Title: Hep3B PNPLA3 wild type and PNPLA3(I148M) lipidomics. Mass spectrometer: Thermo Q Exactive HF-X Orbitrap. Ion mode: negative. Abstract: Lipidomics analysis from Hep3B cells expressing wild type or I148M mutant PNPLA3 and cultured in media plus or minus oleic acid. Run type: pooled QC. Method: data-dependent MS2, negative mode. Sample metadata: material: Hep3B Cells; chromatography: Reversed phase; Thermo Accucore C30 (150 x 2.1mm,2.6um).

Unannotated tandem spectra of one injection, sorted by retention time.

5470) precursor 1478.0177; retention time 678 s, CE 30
[303.2329,100]
[255.2326,49]
[302.8331,47]
[716.0460,17]
[259.2421,12]
[452.2774,8]
[1137.8350,7]
[936.3322,6]
[905.7357,6]
[423.0522,6]
[135.9612,5]
[205.1305,5]
[340.1695,5]
[191.9167,5]
[117.0554,5]

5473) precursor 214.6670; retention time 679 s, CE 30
[92.0084,100]
[61.8966,95]
[89.0444,84]

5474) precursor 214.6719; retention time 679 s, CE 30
[62.0631,100]
[129.0381,74]
[89.9764,72]
[63.8986,70]
[189.9802,67]
[85.0934,64]

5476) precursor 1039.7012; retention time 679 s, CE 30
[302.8325,100]
[706.1721,30]
[302.8136,28]
[706.1039,28]
[536.1162,19]
[165.0031,18]
[715.3460,18]
[146.1586,18]
[78.0905,18]
[98.9893,18]
[124.8510,17]
[161.8974,17]
[294.2763,16]
[80.8907,16]
[138.9612,15]
[179.7843,14]

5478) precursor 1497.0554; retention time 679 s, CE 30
[303.2327,100]
[255.2327,46]
[304.2366,27]
[211.8515,16]
[259.2431,13]
[211.8387,10]
[281.2488,10]
[256.2365,9]
[302.8301,7]
[253.2172,7]
[140.0110,4]
[196.0375,4]
[803.7682,4]
[452.2786,4]
[475.9396,4]
[891.9210,4]
[498.8260,3]
[115.9253,3]
[208.0480,3]
[1364.9834,3]
[434.5250,3]

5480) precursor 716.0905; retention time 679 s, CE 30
[253.2171,100]
[255.2330,42]
[254.2204,20]
[281.2483,15]
[282.2517,12]
[302.8355,12]
[168.0424,4]
[224.0684,2]
[283.2552,2]

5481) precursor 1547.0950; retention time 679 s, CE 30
[303.2329,100]
[255.2323,36]
[302.8371,25]
[304.2364,20]
[302.8192,12]
[377.3355,11]
[1289.2957,10]
[701.8703,10]
[1323.5626,10]
[1466.4796,10]
[414.5267,10]
[1438.6826,10]
[312.7763,10]
[497.9360,9]
[171.6996,9]
[371.8874,9]
[262.6636,9]
[607.2528,9]
[229.6014,9]
[314.3859,9]
[846.5790,9]
[248.7771,9]

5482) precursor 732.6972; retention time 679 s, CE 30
[302.8261,100]
[302.8458,34]
[184.9448,28]
[119.0268,28]
[377.1382,27]
[701.7770,27]
[165.1052,26]
[340.8705,25]
[418.1073,25]
[84.0919,25]
[145.1604,24]
[252.9770,24]
[62.0609,24]
[102.9354,23]

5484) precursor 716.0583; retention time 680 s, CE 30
[253.2170,100]
[255.2332,34]
[254.2204,25]
[281.2485,21]
[282.2520,15]
[302.8382,6]
[224.0688,3]
[62.0635,2]
[701.8177,2]
[253.1442,2]
[157.8048,2]

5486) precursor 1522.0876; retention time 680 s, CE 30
[303.2329,100]
[281.2490,43]
[255.2323,14]
[214.9148,14]
[253.2166,11]
[478.2924,11]
[214.9268,10]
[259.2428,8]
[140.0111,8]
[796.3449,7]
[235.2946,7]
[104.8922,6]
[123.3449,6]
[174.3696,6]
[520.0531,6]
[766.6541,6]
[458.8586,6]
[524.1905,6]
[380.4639,6]
[173.9446,6]
[489.4982,6]
[171.1351,6]

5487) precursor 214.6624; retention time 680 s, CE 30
[62.0581,100]
[153.1752,97]
[116.1098,82]
[202.8302,79]

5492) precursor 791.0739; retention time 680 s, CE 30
[211.9166,100]
[211.9295,98]
[302.8280,49]
[283.3388,31]
[622.5553,27]
[608.6199,26]
[61.9907,25]
[447.5070,25]
[401.9799,24]
[244.7559,24]
[396.0663,23]
[63.0695,22]
[125.0169,21]
[134.0129,21]

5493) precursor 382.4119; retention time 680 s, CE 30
[302.8387,100]
[302.8180,41]
[177.8179,17]
[289.0139,16]
[276.8279,15]
[125.9655,15]
[323.0451,15]
[136.9906,14]

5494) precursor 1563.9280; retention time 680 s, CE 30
[302.8261,100]
[303.2322,34]
[718.3942,30]
[696.1625,18]
[911.0023,17]
[1045.7683,15]
[1256.1942,15]
[897.5829,15]
[110.4418,14]
[284.4102,14]
[408.1000,13]
[702.0278,13]
[145.8607,13]
[302.8080,13]
[186.0301,13]
[144.7881,13]
[401.1035,12]
[340.9218,12]
[232.2170,12]
[138.8875,12]
[302.0447,11]
[114.2159,11]

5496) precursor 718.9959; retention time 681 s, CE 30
[302.8242,100]
[254.2197,48]
[253.2174,29]
[261.9905,23]
[203.8058,22]
[324.3667,22]
[92.9506,22]
[77.9423,22]
[294.3404,22]
[531.0744,21]
[501.7090,21]
[77.9451,20]
[50.0747,20]
[81.0800,20]
[140.8858,19]
[204.1185,18]

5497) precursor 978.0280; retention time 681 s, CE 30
[302.8297,100]
[702.7876,38]
[566.5649,29]
[630.5298,25]
[520.3593,25]
[852.0946,24]
[727.0928,24]
[103.0789,21]

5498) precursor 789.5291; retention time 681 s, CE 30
[302.8373,100]
[281.2483,78]
[146.1476,75]
[712.3861,73]

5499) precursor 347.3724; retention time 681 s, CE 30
[80.0064,100]
[202.0682,98]
[236.1509,94]
[328.6622,91]
[224.8134,90]
[90.9653,85]

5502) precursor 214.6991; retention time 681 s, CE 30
[113.8559,100]
[156.0663,82]

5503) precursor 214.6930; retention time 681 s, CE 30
[76.8419,100]
[58.8686,82]
[78.5155,78]
[186.1823,76]
[60.9835,75]
[142.4953,72]
[55.7748,70]
[183.7944,67]
[111.5139,67]
[59.2718,62]

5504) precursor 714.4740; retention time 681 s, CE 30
[253.2170,100]
[281.2484,58]
[140.0108,3]
[196.0381,3]
[214.9140,2]

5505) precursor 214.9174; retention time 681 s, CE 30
[62.2278,100]
[142.5972,55]
[55.2658,53]
[155.9700,47]
[81.3637,46]
[111.0274,45]
[55.8695,44]
[63.5891,44]

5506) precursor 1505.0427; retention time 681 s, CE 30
[303.2330,100]
[302.8345,63]
[281.2489,45]
[304.2374,36]
[255.2326,28]
[716.5438,18]
[259.2431,14]
[140.0109,11]
[1194.8682,10]
[333.1866,9]
[1191.7151,9]
[150.8048,9]
[233.9221,9]
[259.8453,8]
[568.9377,8]
[282.2026,8]
[618.1298,8]
[105.8736,8]
[143.4795,8]
[106.2794,8]
[595.0140,8]
[142.1456,8]

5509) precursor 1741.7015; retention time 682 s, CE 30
[302.8397,100]
[302.8192,73]
[1501.0995,42]
[1143.2805,40]
[1466.6031,38]
[1453.7941,38]
[324.4688,37]
[1548.1757,36]
[703.7093,35]
[450.8542,32]
[198.1906,30]

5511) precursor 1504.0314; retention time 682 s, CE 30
[303.2327,100]
[255.2328,31]
[302.8317,28]
[281.2488,21]
[259.2434,11]
[140.0108,8]
[603.6451,7]
[1351.2216,6]
[560.8531,6]
[484.8896,6]
[428.1241,6]
[133.5895,6]
[377.4152,6]
[139.6455,5]
[220.1118,5]
[557.6908,5]
[387.4052,5]
[183.5992,5]
[117.4508,5]
[110.2810,5]
[119.9122,5]
[254.2748,5]

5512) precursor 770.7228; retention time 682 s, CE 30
[302.8200,100]
[302.8407,100]
[62.0678,73]
[317.9312,59]
[376.1547,58]
[225.9921,56]
[360.8593,54]
[703.3884,54]
[225.2322,53]
[155.0424,52]
[68.0927,52]
[244.8101,51]
[95.9632,45]

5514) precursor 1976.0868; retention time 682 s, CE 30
[302.8216,100]
[302.8426,48]
[703.5582,33]
[1138.4021,32]
[566.8691,31]
[658.3748,30]
[625.9260,29]
[229.3426,27]
[262.8152,27]
[473.1673,27]
[146.0716,26]
[186.9995,25]

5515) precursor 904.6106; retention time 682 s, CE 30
[212.9453,100]
[212.9577,45]
[302.8307,37]
[859.4725,27]
[678.2171,26]
[380.9373,25]
[603.7979,25]
[753.6824,23]
[779.0882,23]
[468.3366,23]
[234.2339,21]
[304.1207,21]
[261.2980,20]
[94.8838,20]

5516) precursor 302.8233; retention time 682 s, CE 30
[62.0596,100]
[98.8888,66]
[136.0703,65]

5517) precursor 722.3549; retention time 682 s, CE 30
[255.2324,100]
[256.2363,67]
[302.8213,38]
[702.0837,33]
[302.8408,28]
[718.4532,21]
[488.7904,18]
[386.3125,18]
[701.5787,18]
[185.9234,17]
[286.1258,17]
[165.1162,17]
[432.1270,17]
[189.9735,16]
[566.6208,16]
[244.9328,15]
[280.9979,15]
[141.1427,15]
